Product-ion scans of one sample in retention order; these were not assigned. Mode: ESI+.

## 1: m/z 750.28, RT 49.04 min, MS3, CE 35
High: m/z 564.2614, 706.3644, 722.2702
Mid: m/z 270.2171, 318.1224, 335.4015, 354.5762, 384.4062, 433.3469, 481.2939, 542.1984, 547.3642, 587.2985, 610.2427, 704.9840, 732.4717, 733.4220
Low: m/z 431.0430

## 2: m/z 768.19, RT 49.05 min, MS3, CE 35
High: m/z 750.4031
Mid: m/z 724.3000, 733.0769
Low: m/z 570.3157

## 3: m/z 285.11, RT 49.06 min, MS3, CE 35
High: m/z 270.1053
Mid: m/z 144.9436, 167.0438, 225.0789, 229.1061, 257.1611
Low: m/z 197.0699, 241.2167, 267.1557

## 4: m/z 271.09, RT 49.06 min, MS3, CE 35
High: m/z 153.0449, 215.1172, 243.1279
Mid: m/z 149.1731, 150.0890, 159.1983, 186.9446, 253.0040
Low: m/z 144.8254

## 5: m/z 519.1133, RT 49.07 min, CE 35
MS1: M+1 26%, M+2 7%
High: m/z 271.0742
Mid: m/z 433.1034

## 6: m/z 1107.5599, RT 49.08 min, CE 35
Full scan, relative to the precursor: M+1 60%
High: m/z 421.8008, 954.7418, 1070.1846
Mid: m/z 298.0880, 465.2660, 613.3118, 616.5940, 633.0734, 647.5587, 648.2915, 960.5619, 969.5605, 973.0558, 1010.8285, 1092.5432

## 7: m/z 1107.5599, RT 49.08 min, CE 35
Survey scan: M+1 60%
High: m/z 457.2297, 501.1333, 597.6284, 615.4036, 694.4994, 710.8085, 766.1175, 817.5880, 858.8123, 973.9592, 1089.7091
Mid: m/z 531.0417, 945.3502, 1025.3472

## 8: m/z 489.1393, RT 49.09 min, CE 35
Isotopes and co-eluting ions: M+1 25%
High: m/z 285.0945

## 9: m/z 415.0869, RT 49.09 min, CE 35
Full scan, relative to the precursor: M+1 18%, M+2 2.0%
High: m/z 180.9830

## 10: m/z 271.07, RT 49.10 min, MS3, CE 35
High: m/z 148.9498, 152.9785, 215.0547, 243.0701
Mid: m/z 121.0473, 144.9612, 158.9716, 186.9586, 197.0523, 202.9431, 225.2866, 229.2052, 253.1777

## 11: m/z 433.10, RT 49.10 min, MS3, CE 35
High: m/z 271.1188

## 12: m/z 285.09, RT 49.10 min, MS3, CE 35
High: m/z 270.0767
Mid: m/z 144.9672, 167.0620, 225.0670, 229.1673, 257.0892
Low: m/z 197.0720

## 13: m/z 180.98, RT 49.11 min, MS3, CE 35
High: m/z 152.9668

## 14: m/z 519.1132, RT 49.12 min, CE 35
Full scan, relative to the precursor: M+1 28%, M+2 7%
High: m/z 271.0649
Mid: m/z 432.9957

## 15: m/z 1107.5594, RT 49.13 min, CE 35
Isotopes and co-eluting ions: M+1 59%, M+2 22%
High: m/z 985.7253, 1052.6416

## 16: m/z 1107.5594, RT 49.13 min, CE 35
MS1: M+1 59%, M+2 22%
High: m/z 987.0497, 991.4856, 1036.6614, 1086.5403
Mid: m/z 395.3106, 571.3594, 729.5630, 749.6939, 979.9568, 1015.2783, 1066.0463, 1069.5525

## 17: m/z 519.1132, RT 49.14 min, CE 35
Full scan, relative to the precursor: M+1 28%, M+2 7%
High: m/z 271.1295
Mid: m/z 272.1943, 433.0662, 434.1347

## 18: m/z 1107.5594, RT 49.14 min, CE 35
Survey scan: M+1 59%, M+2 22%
High: m/z 764.3476, 862.9969, 940.2076, 1051.8236
Mid: m/z 448.3223, 591.4741, 792.0449, 901.1885, 933.7202, 968.1567, 1091.6125

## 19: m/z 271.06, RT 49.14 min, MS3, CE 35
High: m/z 148.9391, 152.9419, 215.0798
Mid: m/z 145.0188, 159.0040, 187.1068, 225.1207, 243.0399, 253.0544
Low: m/z 203.0447, 229.0650

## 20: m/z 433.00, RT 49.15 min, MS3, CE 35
High: m/z 271.0997

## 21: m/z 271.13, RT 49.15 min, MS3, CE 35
High: m/z 148.9625, 152.9248, 215.0482, 243.0550
Mid: m/z 144.9425, 159.0746, 187.0933, 216.1039, 225.0507, 244.0206, 253.1177, 254.1830
Low: m/z 185.0659, 197.0958

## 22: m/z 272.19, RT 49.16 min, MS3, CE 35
High: m/z 216.0167, 254.0737
Mid: m/z 146.0469, 148.9477, 150.0086, 153.0148, 154.0521, 159.9385, 198.0096, 215.0790, 226.1205, 244.1067
Low: m/z 145.0826, 159.1034, 243.0192

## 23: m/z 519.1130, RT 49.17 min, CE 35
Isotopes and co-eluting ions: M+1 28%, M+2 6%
High: m/z 271.1009
Mid: m/z 433.1083

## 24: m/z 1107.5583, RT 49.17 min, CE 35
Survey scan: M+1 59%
High: m/z 953.9135, 1081.6770
Mid: m/z 316.2327, 341.8393, 518.6875, 614.9542, 696.4722, 751.0660, 754.3999, 994.4441

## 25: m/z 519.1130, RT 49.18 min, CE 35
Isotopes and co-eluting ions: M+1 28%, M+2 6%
High: m/z 271.1296
Mid: m/z 272.1103, 433.0519
Low: m/z 434.0346

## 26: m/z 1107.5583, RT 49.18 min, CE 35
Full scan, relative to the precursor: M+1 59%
High: m/z 395.4320, 522.7227, 583.6055, 606.7428, 615.4921, 764.6345, 823.4976, 931.9675, 955.8477, 1081.4688, 1105.9395
Mid: m/z 457.7083

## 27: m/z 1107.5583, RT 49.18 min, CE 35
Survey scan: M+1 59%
High: m/z 1083.9326, 1087.0925
Mid: m/z 573.0118, 581.6908, 602.7341, 624.6307, 861.0907, 946.6389, 1039.7163, 1043.5632, 1076.4211, 1090.6260

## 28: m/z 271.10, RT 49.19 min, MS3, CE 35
High: m/z 148.9080, 152.9444, 215.0221, 243.1203
Mid: m/z 144.9982, 159.0346, 225.1088, 253.1107
Low: m/z 186.9728, 197.1085, 229.0275

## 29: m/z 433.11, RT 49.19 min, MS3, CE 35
High: m/z 271.1276

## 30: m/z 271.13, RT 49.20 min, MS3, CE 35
High: m/z 148.9769, 153.0345, 215.0807, 243.1182
Mid: m/z 144.9785, 159.0391, 216.1450, 225.1286, 229.1031, 253.0816
Low: m/z 187.0423, 197.0098

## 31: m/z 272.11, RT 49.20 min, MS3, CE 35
High: m/z 216.0815, 244.1461
Mid: m/z 149.0315, 150.0362, 152.8760, 153.9585, 159.9793, 214.9901, 225.9171, 227.9503, 230.1152, 254.0223
Low: m/z 188.2735, 253.1673

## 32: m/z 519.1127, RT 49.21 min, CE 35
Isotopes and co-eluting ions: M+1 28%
High: m/z 271.1208
Mid: m/z 272.1208, 433.0385
Low: m/z 434.0198

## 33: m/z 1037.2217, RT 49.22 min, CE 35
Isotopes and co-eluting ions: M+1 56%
High: m/z 880.1802, 943.5743, 944.5519, 992.1863, 993.2382, 1021.2056
Mid: m/z 500.1637, 509.3040, 539.3411, 789.3290, 909.3545, 1018.5427

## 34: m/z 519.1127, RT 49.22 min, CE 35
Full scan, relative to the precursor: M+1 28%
High: m/z 271.0629, 272.1046, 273.1755
Mid: m/z 434.0807, 435.0663
Low: m/z 433.1863

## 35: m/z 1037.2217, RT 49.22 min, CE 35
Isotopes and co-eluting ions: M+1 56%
High: m/z 970.9645
Mid: m/z 367.9821, 610.4142, 988.4729, 1005.5748, 1019.9656

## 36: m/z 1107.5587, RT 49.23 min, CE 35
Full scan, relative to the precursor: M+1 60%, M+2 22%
High: m/z 711.0425, 819.5164, 861.4248
Mid: m/z 482.1767, 547.4772, 614.4236, 1090.7693

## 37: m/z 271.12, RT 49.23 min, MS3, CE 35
High: m/z 148.9499, 152.9942, 215.1306, 243.0286
Mid: m/z 145.0289, 158.9851, 216.0064, 225.1580, 229.0660, 253.0100
Low: m/z 187.0087, 197.0358, 203.0113

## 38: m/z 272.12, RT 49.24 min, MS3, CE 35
High: m/z 153.0115, 216.0935, 244.1866, 254.1627
Mid: m/z 145.9882, 149.0322, 150.0190, 153.9713, 160.1694, 215.1987, 226.0108, 229.9296, 242.9395
Low: m/z 159.1573, 187.2404, 187.9999, 198.0515, 204.0811

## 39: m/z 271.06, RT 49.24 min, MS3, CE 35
High: m/z 148.9036, 152.9137, 215.0331, 216.1194, 243.0294
Mid: m/z 145.0458, 150.0621, 153.9597, 159.0093, 187.0561, 197.0196, 203.0215, 225.0601, 226.0788, 229.1232, 244.1223, 253.0700, 254.1388

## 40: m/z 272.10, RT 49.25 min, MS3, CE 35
High: m/z 216.0678, 244.1250
Mid: m/z 148.9351, 150.0444, 152.9746, 154.0310, 188.0759, 215.2002, 217.1555, 226.1123, 254.0846
Low: m/z 146.0475, 160.0835, 198.0501, 228.0240, 230.0536, 243.2099, 245.0953

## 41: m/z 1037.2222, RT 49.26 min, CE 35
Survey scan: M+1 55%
High: m/z 424.3124, 540.1627, 787.2773, 789.2524, 798.7721, 810.4937, 881.2343, 907.7365, 908.7253, 911.6233, 988.9944, 1001.4962, 1037.2355
Mid: m/z 385.3980, 551.5507, 749.5059, 836.9415

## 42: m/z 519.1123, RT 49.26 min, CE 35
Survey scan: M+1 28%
High: m/z 271.0815, 272.0875
Mid: m/z 273.0817, 434.0534, 435.1345

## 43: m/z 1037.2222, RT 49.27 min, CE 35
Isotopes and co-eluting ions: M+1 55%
High: m/z 306.3520, 313.1726, 357.2381, 493.3166, 963.0526, 995.8813

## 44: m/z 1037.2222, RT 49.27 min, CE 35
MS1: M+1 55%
High: m/z 687.9912, 701.7444, 789.1914, 934.7458, 976.3926, 1023.0851, 1025.2327
Mid: m/z 521.0605, 713.5308, 719.8245, 895.8774

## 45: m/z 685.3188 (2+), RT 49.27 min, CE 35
High: m/z 562.6343, 571.3081, 571.9255, 667.2081, 669.4733
Mid: m/z 393.2022, 397.3030, 437.1735, 514.9714, 519.1470, 593.0455, 597.3802, 618.6562, 627.5524, 647.0408, 676.4458, 829.9608, 1216.6421

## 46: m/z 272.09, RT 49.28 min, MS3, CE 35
High: m/z 150.0224, 216.0229, 245.1340, 253.9297, 255.0637
Mid: m/z 146.1591, 147.1228, 148.9860, 152.9293, 154.0047, 154.9725, 159.1076, 173.8619, 215.1810, 217.0879, 226.1112, 230.1030, 244.3910

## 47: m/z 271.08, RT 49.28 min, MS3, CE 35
High: m/z 148.9259, 152.9586, 215.0315, 216.0059, 243.1907, 253.0740
Mid: m/z 149.9522, 154.0611, 159.0226, 203.0777, 225.0740, 226.1579, 244.2570, 254.1121
Low: m/z 144.9958, 169.1651, 181.1620, 201.0366

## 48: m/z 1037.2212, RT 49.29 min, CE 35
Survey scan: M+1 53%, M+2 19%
High: m/z 974.4742, 997.8804
Mid: m/z 406.1786, 702.1051, 778.8246, 788.9022, 875.0797, 962.7441

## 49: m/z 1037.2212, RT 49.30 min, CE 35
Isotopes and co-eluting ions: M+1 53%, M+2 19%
High: m/z 549.3229, 633.2408, 687.6427, 699.3370, 917.9965, 1020.0957

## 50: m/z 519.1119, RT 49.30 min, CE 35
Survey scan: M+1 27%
High: m/z 271.0869, 272.0963, 273.0472
Mid: m/z 434.0103, 434.9931
Low: m/z 433.0630

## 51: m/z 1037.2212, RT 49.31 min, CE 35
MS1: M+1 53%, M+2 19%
High: m/z 939.4081, 986.2212, 1018.8480, 1021.0364, 1023.2338
Mid: m/z 564.0297, 569.4113, 768.0809, 776.6013, 789.9709, 882.0205, 891.3207, 989.9788, 1025.3777, 1027.5905

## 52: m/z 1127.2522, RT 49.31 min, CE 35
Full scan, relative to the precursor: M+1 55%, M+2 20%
High: m/z 783.2305, 838.8794, 871.5364
Mid: m/z 466.0367

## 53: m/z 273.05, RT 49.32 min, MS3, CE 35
High: m/z 150.9218, 217.0946, 244.7701, 255.1090
Mid: m/z 145.8748, 148.8598, 149.9701, 152.8763, 154.0084, 154.9909, 198.1146, 201.0607, 215.1419, 216.2017, 225.6664, 226.8672, 231.0432, 253.0286

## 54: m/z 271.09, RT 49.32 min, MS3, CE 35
High: m/z 148.9175, 153.0324, 215.0940, 216.1299, 243.0303, 244.0715
Mid: m/z 144.9836, 146.0031, 150.0569, 154.0101, 159.1132, 186.9262, 188.0589, 225.0747, 226.1294, 253.0490, 254.1207
Low: m/z 229.0778

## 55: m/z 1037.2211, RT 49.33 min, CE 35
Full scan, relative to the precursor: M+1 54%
High: m/z 1006.0414, 1016.5662
Mid: m/z 572.6787, 609.2843, 715.7032, 802.7386, 814.5400

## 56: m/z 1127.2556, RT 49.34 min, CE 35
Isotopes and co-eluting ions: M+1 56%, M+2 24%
High: m/z 1094.7349

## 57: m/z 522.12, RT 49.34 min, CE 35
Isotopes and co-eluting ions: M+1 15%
High: m/z 271.0870, 272.1135, 273.1522, 274.0992
Mid: m/z 435.1325, 436.1689

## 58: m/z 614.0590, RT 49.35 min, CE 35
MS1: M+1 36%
High: m/z 573.0597
Mid: m/z 572.0839, 589.8514, 590.9050

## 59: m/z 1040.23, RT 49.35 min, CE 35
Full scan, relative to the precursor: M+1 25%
High: m/z 701.5373, 766.5591, 801.5166, 967.8291, 985.2349, 1023.5819

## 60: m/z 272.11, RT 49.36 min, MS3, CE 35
High: m/z 154.0879, 216.0240, 217.0519, 244.1769
Mid: m/z 145.9759, 149.1018, 149.9785, 151.1087, 152.9152, 155.0187, 189.2049, 215.0301, 226.1065, 227.1662, 230.1157, 245.1055, 254.1571, 255.1508

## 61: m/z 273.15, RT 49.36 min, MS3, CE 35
High: m/z 151.0155, 154.9880, 215.0632, 216.1747, 217.1209, 218.1091, 255.1966, 256.2190
Mid: m/z 149.0777, 149.9499, 153.0411, 155.8113, 206.2815, 231.1851, 245.1277, 246.1359, 253.1168, 253.9494

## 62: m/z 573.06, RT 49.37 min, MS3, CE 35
High: m/z 486.9717
Mid: m/z 384.1068, 385.1064, 450.1818, 451.0952, 469.1615, 527.9583, 529.1843, 555.0943
Low: m/z 343.1089, 409.0671, 433.1859, 493.1144, 504.2602, 504.9797

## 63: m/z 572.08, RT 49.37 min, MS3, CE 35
High: m/z 384.0605, 450.0403, 486.0083, 527.9843
Mid: m/z 396.1742, 412.0042, 422.2681, 467.8334, 503.6275, 544.4306
Low: m/z 398.1435, 430.0131, 437.9743

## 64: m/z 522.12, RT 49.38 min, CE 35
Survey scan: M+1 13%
High: m/z 271.0759, 272.1515, 273.0847, 274.1425
Mid: m/z 435.0987, 436.0621
Low: m/z 434.1622

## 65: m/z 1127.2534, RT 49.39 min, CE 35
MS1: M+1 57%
High: m/z 653.5919, 657.6450, 812.5303
Mid: m/z 503.4679, 838.5077, 1014.2831

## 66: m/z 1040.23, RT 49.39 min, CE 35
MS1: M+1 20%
High: m/z 816.2931, 898.0707, 986.7589, 996.6342, 1010.9441, 1021.3655, 1022.6332
Mid: m/z 952.3278

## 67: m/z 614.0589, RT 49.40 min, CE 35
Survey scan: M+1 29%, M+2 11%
High: m/z 573.0649
Mid: m/z 572.2371, 589.7049, 590.6395

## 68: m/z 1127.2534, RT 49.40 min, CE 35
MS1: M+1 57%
High: m/z 677.3317, 803.4654, 957.8073, 1027.1208

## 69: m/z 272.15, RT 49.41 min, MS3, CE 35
High: m/z 149.9472, 215.2092, 216.1700, 217.1082, 244.0613, 254.0575
Mid: m/z 149.0130, 150.9950, 152.9849, 153.9721, 154.9453, 159.9924, 189.2363, 198.1939, 225.2601, 226.1166, 242.9934, 245.1779

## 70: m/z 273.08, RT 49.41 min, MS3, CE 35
High: m/z 155.0468, 215.0146, 216.2692, 217.0998, 218.1151, 245.1758, 246.1498
Mid: m/z 149.2136, 149.9780, 151.0257, 153.0199, 153.8987, 156.0531, 159.4675, 197.0836, 198.1718, 255.1185, 256.1732

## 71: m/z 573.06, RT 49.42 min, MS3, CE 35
High: m/z 487.0513
Mid: m/z 385.1263, 451.0833, 469.0836, 486.4111, 493.0396, 504.9495, 527.9486, 529.0527, 555.1256
Low: m/z 384.2697, 397.0446, 410.9871, 428.9833, 433.1672, 449.1042, 450.0118

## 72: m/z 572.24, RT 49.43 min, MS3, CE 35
High: m/z 384.0190, 450.1313, 485.7966, 487.0558, 528.0568, 554.9438
Mid: m/z 385.0876, 396.1050, 409.3047, 412.1708, 427.2050, 437.9340, 469.1627, 529.1288
Low: m/z 343.1650, 422.2736, 451.2854, 545.0905

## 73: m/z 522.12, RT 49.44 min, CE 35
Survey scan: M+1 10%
High: m/z 271.0934, 272.0863, 273.1021, 274.0682
Mid: m/z 434.1809, 435.1498, 436.0831

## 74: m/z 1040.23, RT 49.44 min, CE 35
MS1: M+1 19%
High: m/z 538.3199, 982.6023, 993.9402, 1015.5753
Mid: m/z 702.1926, 739.1573, 908.4207

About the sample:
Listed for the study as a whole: food metagenome, blank sample
Mass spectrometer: LTQ-FT (Thermo Fisher Scientific)
Sample: food: Tofu; organism: food metagenome
Study: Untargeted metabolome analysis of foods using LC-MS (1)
